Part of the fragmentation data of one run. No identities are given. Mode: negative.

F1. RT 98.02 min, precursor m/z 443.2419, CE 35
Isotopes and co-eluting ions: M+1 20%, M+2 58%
353.223 11
355.231 6
381.073 100
387.052 7
389.446 9
399.152 12
400.663 6
401.429 22
409.448 15
427.301 38

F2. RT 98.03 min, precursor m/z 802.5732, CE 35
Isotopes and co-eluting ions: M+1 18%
269.220 13
281.319 16
481.503 5
545.443 10
563.272 9
670.628 6
756.350 100
757.029 8
784.520 5
785.392 6

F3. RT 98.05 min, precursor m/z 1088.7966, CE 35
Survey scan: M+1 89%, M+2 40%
713.594 15
742.494 22
758.628 16
759.736 11
790.657 13
894.917 14
1044.047 38
1044.802 100
1072.165 11
1073.123 8

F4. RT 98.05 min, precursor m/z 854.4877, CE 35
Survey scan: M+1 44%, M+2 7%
478.472 10
524.223 23
525.167 15
727.149 4
758.543 11
808.486 100
809.552 95
811.126 4
819.744 6
837.188 5

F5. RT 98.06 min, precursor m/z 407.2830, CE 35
343.398 2
389.337 100

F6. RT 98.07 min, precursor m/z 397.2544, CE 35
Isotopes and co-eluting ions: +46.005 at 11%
194.993 17
343.388 100
351.336 12
353.176 38
354.112 12
355.234 15
377.393 30
378.468 17
379.416 81
380.174 53

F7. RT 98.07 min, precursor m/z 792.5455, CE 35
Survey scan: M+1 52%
443.223 19
494.368 17
505.828 22
520.265 27
716.498 18
724.565 18
746.438 90
747.386 19
774.180 100
776.182 16

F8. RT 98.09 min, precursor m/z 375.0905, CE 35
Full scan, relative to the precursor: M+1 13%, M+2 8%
204.962 17
221.118 26
243.135 19
295.344 23
299.361 24
339.139 21
343.378 37
347.299 28
357.270 100
358.129 29

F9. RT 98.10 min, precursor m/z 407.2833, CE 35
343.343 2
389.318 100

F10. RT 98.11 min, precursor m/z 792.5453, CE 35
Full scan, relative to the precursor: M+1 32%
517.349 14
528.575 27
590.411 29
612.439 17
662.314 25
712.139 14
714.769 30
730.717 28
746.551 62
774.276 100

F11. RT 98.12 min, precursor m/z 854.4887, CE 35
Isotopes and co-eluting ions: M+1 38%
478.315 9
524.247 43
525.242 16
592.348 8
750.505 9
758.055 18
773.686 8
808.665 80
809.609 100
819.491 8

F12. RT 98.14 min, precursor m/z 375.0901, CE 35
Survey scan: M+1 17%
116.902 100
179.187 4
261.169 3
292.767 3
299.789 3
315.309 5
331.388 3
343.289 11
357.300 22
358.885 3

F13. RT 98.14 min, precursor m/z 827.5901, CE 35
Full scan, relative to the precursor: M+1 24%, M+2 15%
281.341 48
497.418 8
523.121 8
743.196 6
781.388 100
783.667 13
791.540 31
792.598 12
809.546 43
810.853 9

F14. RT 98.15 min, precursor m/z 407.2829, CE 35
343.405 2
389.342 100

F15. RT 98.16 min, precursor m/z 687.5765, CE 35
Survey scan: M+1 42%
416.398 16
417.183 5
579.612 5
602.056 6
613.638 5
641.625 100
643.518 7
652.330 6
669.099 36
670.500 15

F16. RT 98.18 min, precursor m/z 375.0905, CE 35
116.858 100
291.234 7
315.079 10
323.275 7
329.250 6
331.242 6
339.383 7
343.319 11
355.263 5
357.298 27

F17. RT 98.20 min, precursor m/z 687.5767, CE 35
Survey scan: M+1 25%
262.956 7
281.331 18
589.018 5
613.312 5
641.714 100
644.064 6
645.180 6
655.275 6
669.303 7
672.317 26

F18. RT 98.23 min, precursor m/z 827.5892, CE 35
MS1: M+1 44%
281.312 99
646.343 28
727.303 12
739.465 11
781.150 78
791.217 100
791.934 20
792.787 19
809.134 37
809.953 11

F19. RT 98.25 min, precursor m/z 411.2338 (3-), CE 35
339.288 100
349.211 17
349.831 27
353.110 18
365.335 15
367.382 91
391.660 17
393.076 57
394.784 24
395.411 28

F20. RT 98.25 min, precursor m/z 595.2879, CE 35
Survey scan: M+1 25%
241.201 54
279.249 64
315.078 66
450.389 24
465.474 15
530.911 19
537.488 28
549.491 40
551.286 19
577.388 100

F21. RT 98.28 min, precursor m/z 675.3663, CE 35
437.353 100
463.405 24
477.293 21
479.156 17
613.575 23
629.181 24
631.443 63
643.449 19
656.659 17
657.561 32

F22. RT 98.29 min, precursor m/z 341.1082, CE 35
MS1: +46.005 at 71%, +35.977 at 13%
113.089 14
119.002 11
160.885 11
178.971 70
251.096 10
285.122 11
297.318 16
322.291 32
323.370 100
325.177 16

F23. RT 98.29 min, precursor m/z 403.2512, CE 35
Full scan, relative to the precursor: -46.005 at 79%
148.940 10
201.154 8
303.332 8
331.144 8
339.291 17
356.852 14
359.231 17
384.948 57
387.316 100
388.335 11

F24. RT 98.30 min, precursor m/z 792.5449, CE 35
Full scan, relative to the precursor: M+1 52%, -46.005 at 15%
399.481 40
586.186 40
626.360 42
728.668 44
745.956 37
746.821 100
759.618 47
772.062 42
774.010 61
774.804 92

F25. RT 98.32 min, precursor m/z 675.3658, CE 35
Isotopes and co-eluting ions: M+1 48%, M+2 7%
283.270 34
437.280 100
463.442 46
467.282 20
477.428 15
479.500 19
613.614 17
629.168 44
631.457 76
657.317 45

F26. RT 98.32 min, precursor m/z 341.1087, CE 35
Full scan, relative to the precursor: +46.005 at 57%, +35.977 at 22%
112.990 10
142.971 8
160.989 9
178.930 39
183.134 6
279.294 100
297.140 11
322.281 16
323.344 59
325.303 14

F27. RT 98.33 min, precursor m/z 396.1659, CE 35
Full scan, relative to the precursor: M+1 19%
135.997 16
148.133 41
183.923 64
227.806 100
253.072 19
352.034 64
353.336 62
368.303 18
376.375 96
379.290 32

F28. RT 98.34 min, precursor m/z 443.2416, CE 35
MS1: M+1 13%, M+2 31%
144.916 10
155.052 6
317.283 10
320.109 5
381.095 100
388.250 10
389.359 7
399.409 11
409.221 18
427.334 11

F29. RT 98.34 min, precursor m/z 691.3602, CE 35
443.265 24
477.512 25
487.376 100
615.625 24
644.625 37
645.483 31
647.176 75
659.166 32
672.812 64
673.538 50

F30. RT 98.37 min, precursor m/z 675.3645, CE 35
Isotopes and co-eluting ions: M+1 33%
437.349 88
463.489 30
467.376 22
479.497 35
529.393 16
613.466 31
629.096 34
631.505 100
632.420 19
657.247 50

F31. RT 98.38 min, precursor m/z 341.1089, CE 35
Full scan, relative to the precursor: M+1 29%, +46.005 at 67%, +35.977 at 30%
113.051 9
143.036 12
160.836 18
179.081 52
285.182 7
297.235 20
305.264 6
323.231 100
324.247 7
325.262 13

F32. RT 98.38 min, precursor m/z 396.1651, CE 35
136.131 24
228.031 82
342.094 31
352.084 39
353.310 29
354.303 37
374.319 25
376.290 100
377.762 94
378.658 82

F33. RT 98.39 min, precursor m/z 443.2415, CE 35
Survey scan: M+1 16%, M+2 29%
381.043 100
388.318 13
389.374 9
399.476 7
400.369 9
401.318 21
407.259 15
409.182 8
415.694 6
427.226 29

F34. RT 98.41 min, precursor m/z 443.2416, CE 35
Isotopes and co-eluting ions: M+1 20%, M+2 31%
249.202 32
277.229 41
353.251 57
389.280 27
390.263 38
397.423 48
399.312 98
407.439 47
415.199 27
425.455 100

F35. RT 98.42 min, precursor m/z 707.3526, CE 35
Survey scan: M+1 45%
469.236 60
561.684 84
579.525 48
617.656 42
645.283 45
653.447 54
659.831 52
663.466 78
689.410 100
704.074 44

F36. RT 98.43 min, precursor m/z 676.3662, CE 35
283.239 51
383.373 30
438.347 70
464.414 67
479.440 36
596.670 41
630.075 35
632.332 76
658.152 100
658.781 42

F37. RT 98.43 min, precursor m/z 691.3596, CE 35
469.504 29
487.278 75
497.210 31
619.292 27
629.621 23
644.740 82
647.249 40
647.958 35
672.718 46
673.668 100

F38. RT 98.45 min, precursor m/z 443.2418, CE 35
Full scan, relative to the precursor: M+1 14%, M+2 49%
178.983 42
259.030 19
316.975 21
374.205 22
389.266 32
397.224 43
399.344 88
407.299 50
425.016 100
425.656 19

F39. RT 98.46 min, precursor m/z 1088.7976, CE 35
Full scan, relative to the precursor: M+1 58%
740.573 7
758.578 27
759.663 22
776.341 7
948.264 6
1027.707 15
1043.185 100
1044.014 20
1069.065 7
1071.422 17

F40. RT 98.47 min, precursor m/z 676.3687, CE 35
310.018 21
419.492 26
464.236 20
482.214 19
596.430 69
629.366 20
630.386 55
631.734 27
632.507 100
658.612 30

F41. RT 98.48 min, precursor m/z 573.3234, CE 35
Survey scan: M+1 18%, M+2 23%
333.016 3
343.209 6
443.155 9
519.544 100
526.851 5
527.575 3
529.096 77
550.697 3
554.970 13
555.612 8

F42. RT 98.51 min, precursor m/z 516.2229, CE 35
235.862 15
280.217 12
286.944 14
325.105 10
404.315 13
440.534 11
470.217 100
472.526 44
510.229 12
511.400 12

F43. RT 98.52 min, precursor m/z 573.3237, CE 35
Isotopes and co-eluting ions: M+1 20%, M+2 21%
210.945 3
332.162 3
343.260 3
357.108 3
443.110 10
519.488 100
529.144 85
530.318 3
554.817 3
555.669 8

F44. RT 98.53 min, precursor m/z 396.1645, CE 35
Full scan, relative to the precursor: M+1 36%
184.027 48
228.051 100
332.347 55
350.973 38
352.209 45
353.125 52
360.013 42
368.200 36
376.398 57
378.220 47

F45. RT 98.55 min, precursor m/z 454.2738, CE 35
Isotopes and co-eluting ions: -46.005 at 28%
408.234 100

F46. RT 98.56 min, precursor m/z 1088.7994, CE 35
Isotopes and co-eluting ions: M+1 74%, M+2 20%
572.386 7
758.657 15
759.711 23
789.224 8
836.579 9
958.333 6
967.054 9
1005.569 7
1043.434 100
1071.153 10

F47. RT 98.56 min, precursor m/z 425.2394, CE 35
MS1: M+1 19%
339.213 15
341.108 27
343.069 13
379.241 63
381.343 31
389.387 14
397.748 12
407.135 100
408.089 22
411.374 12

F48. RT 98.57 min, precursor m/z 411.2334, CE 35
258.312 32
329.219 12
337.392 14
339.265 100
343.271 11
357.388 34
364.689 37
367.110 62
391.423 11
393.443 76

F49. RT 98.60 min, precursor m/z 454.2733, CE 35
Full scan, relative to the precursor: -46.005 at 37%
408.359 100
435.099 3
436.166 5

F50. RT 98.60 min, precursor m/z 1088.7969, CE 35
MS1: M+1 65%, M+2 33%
459.332 17
759.464 10
791.030 6
803.865 7
1001.689 6
1043.776 100
1044.917 6
1061.689 13
1072.675 6
1086.638 10

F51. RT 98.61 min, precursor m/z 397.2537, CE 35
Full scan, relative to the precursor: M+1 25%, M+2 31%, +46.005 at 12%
291.268 8
307.365 10
325.303 50
335.326 9
343.424 100
353.268 58
361.196 9
366.075 12
369.352 8
377.333 31

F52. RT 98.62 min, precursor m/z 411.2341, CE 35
329.216 11
339.212 100
364.263 11
367.285 34
375.195 11
383.378 16
391.330 24
392.401 54
393.399 49
395.074 19

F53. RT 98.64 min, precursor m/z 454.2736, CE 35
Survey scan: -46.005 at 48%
408.303 100
435.677 5

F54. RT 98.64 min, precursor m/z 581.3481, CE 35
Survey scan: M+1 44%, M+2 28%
329.402 13
383.116 12
461.109 67
475.517 16
517.407 100
519.061 19
535.109 30
536.354 19
537.637 24
563.352 97

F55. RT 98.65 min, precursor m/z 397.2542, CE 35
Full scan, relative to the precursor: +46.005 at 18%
251.724 7
323.247 6
325.294 23
343.386 46
351.251 45
353.293 22
361.211 8
362.006 8
377.335 23
379.296 100

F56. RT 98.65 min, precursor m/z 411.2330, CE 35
193.188 13
258.030 13
327.106 18
329.142 27
339.373 100
341.251 9
365.201 36
367.200 52
391.229 52
393.378 68

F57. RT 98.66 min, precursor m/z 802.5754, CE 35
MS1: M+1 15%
281.160 9
520.544 8
641.768 9
656.417 11
667.476 10
727.979 7
756.532 100
758.055 10
784.432 14
785.435 12

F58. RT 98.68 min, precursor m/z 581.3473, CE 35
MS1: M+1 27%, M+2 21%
387.123 12
461.254 54
507.221 41
517.449 100
521.297 19
531.367 24
535.122 35
537.495 80
545.128 27
563.521 80

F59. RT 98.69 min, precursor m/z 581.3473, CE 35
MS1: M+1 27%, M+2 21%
271.105 23
353.401 15
415.074 29
508.985 29
511.585 18
519.406 35
539.539 59
540.434 28
547.026 30
565.234 100

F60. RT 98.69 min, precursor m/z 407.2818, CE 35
389.382 100

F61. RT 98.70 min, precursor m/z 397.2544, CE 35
195.079 11
325.182 25
335.244 18
339.384 37
343.417 63
351.101 17
353.320 54
360.977 15
369.327 28
379.447 100

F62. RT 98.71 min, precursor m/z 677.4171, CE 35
376.330 17
461.217 40
478.166 14
505.335 48
515.581 17
523.394 22
530.461 17
615.498 61
633.616 17
659.385 100

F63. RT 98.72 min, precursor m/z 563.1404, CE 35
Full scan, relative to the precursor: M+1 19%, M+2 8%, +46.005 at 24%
269.153 100
311.128 3
371.161 2
413.381 5
431.253 20
443.271 4
519.397 3
545.571 4

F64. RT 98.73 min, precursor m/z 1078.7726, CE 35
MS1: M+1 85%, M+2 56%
740.516 3
748.688 42
749.589 48
750.594 100
751.249 3
771.353 3
1034.729 3
1044.698 3
1062.167 4

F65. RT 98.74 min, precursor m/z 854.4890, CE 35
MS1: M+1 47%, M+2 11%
524.206 28
525.089 10
551.380 6
554.303 9
758.445 8
759.494 12
808.403 90
809.406 100
811.560 10
837.470 7

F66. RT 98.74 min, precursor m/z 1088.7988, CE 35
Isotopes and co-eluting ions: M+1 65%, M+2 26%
599.303 19
758.463 22
760.684 22
808.365 25
837.118 21
848.003 35
1043.585 22
1044.664 88
1049.478 21
1072.650 100

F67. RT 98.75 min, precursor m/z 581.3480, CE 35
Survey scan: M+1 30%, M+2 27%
445.307 21
495.328 38
499.520 21
519.378 39
521.965 24
537.073 28
537.822 30
539.407 65
540.251 30
565.472 100

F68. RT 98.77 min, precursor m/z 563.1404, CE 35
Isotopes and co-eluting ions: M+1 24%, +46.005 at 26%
269.116 100
311.134 3
431.231 18
443.262 3

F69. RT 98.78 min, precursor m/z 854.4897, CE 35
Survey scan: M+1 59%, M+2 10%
478.270 13
479.241 9
524.189 10
525.168 14
759.680 10
807.951 7
808.571 58
809.436 100
818.877 6
837.215 5

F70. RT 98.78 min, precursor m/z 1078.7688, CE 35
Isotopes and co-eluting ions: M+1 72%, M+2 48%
748.675 26
749.805 72
750.670 100
1039.126 3
1058.950 3
1062.578 3

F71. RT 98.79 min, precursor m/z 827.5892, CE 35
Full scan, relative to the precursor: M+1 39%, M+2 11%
269.130 88
281.301 65
496.420 13
563.448 24
695.378 30
781.451 100
790.485 28
791.585 84
809.737 48
810.744 14

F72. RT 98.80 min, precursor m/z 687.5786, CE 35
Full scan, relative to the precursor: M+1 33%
281.332 12
289.299 6
389.364 5
414.961 5
423.420 8
515.403 4
571.638 5
641.710 100
669.290 22
670.328 27

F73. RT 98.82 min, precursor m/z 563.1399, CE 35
269.062 100
310.987 4
413.219 3
431.154 20
443.313 3
519.221 4
545.181 3

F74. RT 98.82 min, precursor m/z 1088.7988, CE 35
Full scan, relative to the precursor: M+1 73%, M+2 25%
742.738 6
758.633 24
759.444 12
760.498 16
880.652 5
1044.062 56
1044.825 100
1046.712 7
1071.783 12
1072.709 24

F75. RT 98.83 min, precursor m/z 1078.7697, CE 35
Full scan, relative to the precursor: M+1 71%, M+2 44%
618.969 4
683.535 5
748.480 9
749.500 33
750.565 100
838.415 4
1041.963 6
1043.139 3
1062.621 9
1064.108 5

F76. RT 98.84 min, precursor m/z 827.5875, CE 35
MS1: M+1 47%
269.161 100
281.318 76
497.420 18
517.308 15
695.400 23
781.389 94
789.614 18
790.837 15
791.638 36
809.774 17

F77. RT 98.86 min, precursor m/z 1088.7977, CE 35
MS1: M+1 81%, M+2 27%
713.846 16
714.613 10
741.499 12
758.725 13
759.994 16
760.704 16
843.813 12
1044.118 37
1044.761 100
1072.803 13

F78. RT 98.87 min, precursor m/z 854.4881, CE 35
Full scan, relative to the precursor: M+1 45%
298.880 2
478.323 13
479.331 4
524.132 22
525.234 6
758.524 9
759.575 6
808.429 100
809.433 50
836.739 3

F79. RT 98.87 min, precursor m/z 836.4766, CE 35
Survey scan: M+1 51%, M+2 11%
789.961 23
790.603 100
818.432 3

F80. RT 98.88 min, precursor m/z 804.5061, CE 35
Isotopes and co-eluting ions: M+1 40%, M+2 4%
554.569 2
714.804 2
726.528 2
759.749 42
760.512 100
762.419 2
778.414 3
788.606 7
789.527 2

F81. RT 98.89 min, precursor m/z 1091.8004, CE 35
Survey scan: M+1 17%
391.479 8
713.545 10
759.195 17
760.569 36
761.465 25
823.407 13
1000.099 9
1044.635 55
1045.260 14
1045.871 100

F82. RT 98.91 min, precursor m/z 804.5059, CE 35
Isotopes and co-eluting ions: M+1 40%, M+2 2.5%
530.157 2
759.426 49
760.533 100
761.961 3
777.419 3
778.391 3
788.482 7
789.698 3

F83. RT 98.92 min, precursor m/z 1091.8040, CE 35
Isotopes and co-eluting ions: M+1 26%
712.609 15
713.515 65
760.165 100
761.146 51
873.341 15
1044.819 26
1045.684 84
1059.547 27
1072.100 45
1074.362 42

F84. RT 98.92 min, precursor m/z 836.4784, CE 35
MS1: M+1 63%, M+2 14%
790.492 100
791.318 2
818.549 2

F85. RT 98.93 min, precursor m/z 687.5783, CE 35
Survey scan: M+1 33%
225.233 3
423.407 2
559.449 2
627.460 4
641.781 100
643.354 3
659.401 2
669.311 8

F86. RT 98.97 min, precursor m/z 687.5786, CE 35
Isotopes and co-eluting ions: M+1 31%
280.100 4
416.187 3
423.471 3
477.715 2
509.148 3
569.402 4
641.740 100
643.482 3
669.352 8
670.534 5

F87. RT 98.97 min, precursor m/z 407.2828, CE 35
389.373 100

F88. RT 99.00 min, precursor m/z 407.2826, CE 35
389.344 100

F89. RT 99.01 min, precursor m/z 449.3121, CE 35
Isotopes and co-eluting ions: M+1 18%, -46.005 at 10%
281.227 6
389.209 9
390.367 5
391.651 7
403.458 100
405.268 14
431.271 50
432.377 16
433.132 7
434.237 4

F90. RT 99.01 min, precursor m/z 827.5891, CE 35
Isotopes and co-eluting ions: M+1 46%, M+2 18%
268.978 16
517.224 25
545.472 11
652.526 15
695.343 17
721.225 8
763.090 11
781.355 100
783.629 10
796.262 9

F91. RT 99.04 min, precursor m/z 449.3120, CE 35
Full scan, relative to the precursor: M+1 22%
389.329 17
391.283 19
403.446 100
405.307 7
413.449 7
421.427 6
430.217 4
431.312 66
432.447 9
433.311 5

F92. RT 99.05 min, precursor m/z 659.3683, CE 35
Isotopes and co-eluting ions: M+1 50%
337.295 12
362.275 15
404.128 6
447.378 22
461.238 8
463.348 15
571.602 15
597.592 12
615.535 100
641.468 8

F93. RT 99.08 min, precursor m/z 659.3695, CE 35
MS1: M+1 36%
337.278 6
362.232 9
404.394 9
447.328 23
461.254 9
463.452 26
486.403 8
571.503 7
597.529 13
615.568 100

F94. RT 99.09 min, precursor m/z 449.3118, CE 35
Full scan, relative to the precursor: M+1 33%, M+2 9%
281.348 12
389.340 17
391.371 8
403.364 100
405.258 7
421.305 6
431.322 54
432.239 12
433.440 10
434.173 7

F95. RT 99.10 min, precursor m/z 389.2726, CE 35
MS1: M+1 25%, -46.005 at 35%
371.310 100
372.425 13
373.349 10

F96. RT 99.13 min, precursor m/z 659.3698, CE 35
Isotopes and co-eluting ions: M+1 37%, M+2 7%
337.260 9
362.303 12
404.321 10
435.441 11
447.413 25
461.480 14
463.323 20
571.565 11
597.550 13
615.528 100

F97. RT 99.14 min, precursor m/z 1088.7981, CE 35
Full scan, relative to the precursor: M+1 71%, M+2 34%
712.475 4
713.542 23
757.973 7
758.633 16
759.491 34
1042.926 25
1043.906 100
1045.578 11
1071.988 10
1072.697 4

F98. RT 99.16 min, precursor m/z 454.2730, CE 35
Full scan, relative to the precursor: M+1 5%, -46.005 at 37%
407.563 21
408.370 100
435.236 2
436.196 4

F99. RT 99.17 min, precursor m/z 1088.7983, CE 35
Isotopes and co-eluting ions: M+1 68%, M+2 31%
543.229 10
758.132 42
758.752 10
759.583 23
761.631 10
804.556 8
877.423 12
943.610 14
1042.813 84
1043.709 100

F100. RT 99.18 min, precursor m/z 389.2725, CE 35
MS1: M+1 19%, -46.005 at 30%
371.336 100
372.375 12
373.383 12

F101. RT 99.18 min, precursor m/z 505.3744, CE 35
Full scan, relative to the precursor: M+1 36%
415.390 4
447.344 12
459.494 100
460.760 5
461.428 4
482.060 2
487.268 8

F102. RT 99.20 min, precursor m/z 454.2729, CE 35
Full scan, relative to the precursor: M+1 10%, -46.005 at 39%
407.530 22
408.445 100
435.736 5
436.477 2

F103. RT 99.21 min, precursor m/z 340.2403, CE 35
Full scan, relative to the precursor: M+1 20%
149.083 100
183.071 6
188.106 17
189.161 9
203.167 14
256.160 37
271.223 22
321.288 35
322.242 33
323.287 9

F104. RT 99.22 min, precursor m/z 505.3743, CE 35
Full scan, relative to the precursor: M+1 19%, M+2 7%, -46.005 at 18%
447.308 12
458.822 5
459.490 100
460.472 3
461.450 11
462.563 2
487.526 7

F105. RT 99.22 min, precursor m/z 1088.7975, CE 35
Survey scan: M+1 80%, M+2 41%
461.301 4
570.940 3
759.348 24
879.786 4
897.374 5
938.485 8
943.574 6
1043.502 100
1044.115 7
1072.277 5

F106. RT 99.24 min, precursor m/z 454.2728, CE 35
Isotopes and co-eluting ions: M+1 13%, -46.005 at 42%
407.324 26
408.354 100
435.434 4
436.263 4

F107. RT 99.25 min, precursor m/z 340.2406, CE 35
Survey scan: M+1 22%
149.021 100
183.047 7
187.997 20
189.157 9
203.068 10
256.139 27
271.111 16
321.250 33
322.284 15
323.246 8

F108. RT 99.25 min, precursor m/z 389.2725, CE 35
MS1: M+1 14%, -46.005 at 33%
371.353 100
372.407 13
373.322 12

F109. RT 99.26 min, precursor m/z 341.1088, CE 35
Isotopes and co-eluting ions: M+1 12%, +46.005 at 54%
149.002 100
150.080 12
179.040 19
188.137 19
189.199 13
203.153 8
256.259 26
271.176 15
322.321 12
323.269 22

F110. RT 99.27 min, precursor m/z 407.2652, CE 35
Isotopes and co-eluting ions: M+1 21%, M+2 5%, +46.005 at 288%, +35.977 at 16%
389.340 88
390.365 100

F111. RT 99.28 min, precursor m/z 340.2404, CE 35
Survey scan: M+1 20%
148.964 100
183.048 5
188.140 15
189.053 10
203.188 13
256.174 35
271.135 14
321.276 14
322.328 14
325.310 5

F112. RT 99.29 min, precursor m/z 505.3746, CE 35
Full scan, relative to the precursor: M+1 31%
415.378 4
430.872 2
443.729 5
447.296 4
459.469 100
461.150 7
473.199 3
477.317 2
487.271 8
489.458 4

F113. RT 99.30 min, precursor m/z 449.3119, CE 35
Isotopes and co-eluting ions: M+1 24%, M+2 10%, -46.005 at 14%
405.432 100
407.333 5
415.317 2
433.277 9

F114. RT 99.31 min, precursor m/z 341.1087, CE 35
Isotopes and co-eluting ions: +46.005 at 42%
148.976 100
150.060 10
178.951 12
188.088 16
189.091 15
203.161 10
256.185 23
271.212 14
322.383 9
323.265 15

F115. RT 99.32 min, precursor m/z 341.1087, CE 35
149.021 100
150.014 12
178.967 13
188.063 24
189.163 13
203.106 10
256.235 25
257.239 10
271.293 14
323.376 19

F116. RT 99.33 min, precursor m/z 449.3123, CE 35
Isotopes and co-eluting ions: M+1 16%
391.472 2
405.396 100
407.290 3
415.270 2
433.306 13
434.272 3

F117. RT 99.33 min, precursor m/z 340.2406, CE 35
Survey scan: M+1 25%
148.952 100
149.997 19
179.067 17
188.144 15
189.038 19
203.091 13
256.114 26
271.215 10
297.167 10
323.303 22

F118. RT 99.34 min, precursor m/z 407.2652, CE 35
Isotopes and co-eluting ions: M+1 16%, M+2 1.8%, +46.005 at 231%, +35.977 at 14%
389.376 43
390.351 100

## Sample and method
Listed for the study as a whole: Petroselinum crispum, blank sample
Mass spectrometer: LTQ-FT (Thermo Fisher Scientific)
Run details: treatment: cultivation shelf grown, 34S labeled; cultivar: Paramount; organism: Petroselinum crispum; tissue: root
Data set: LC-MS analysis of parsley
Accession: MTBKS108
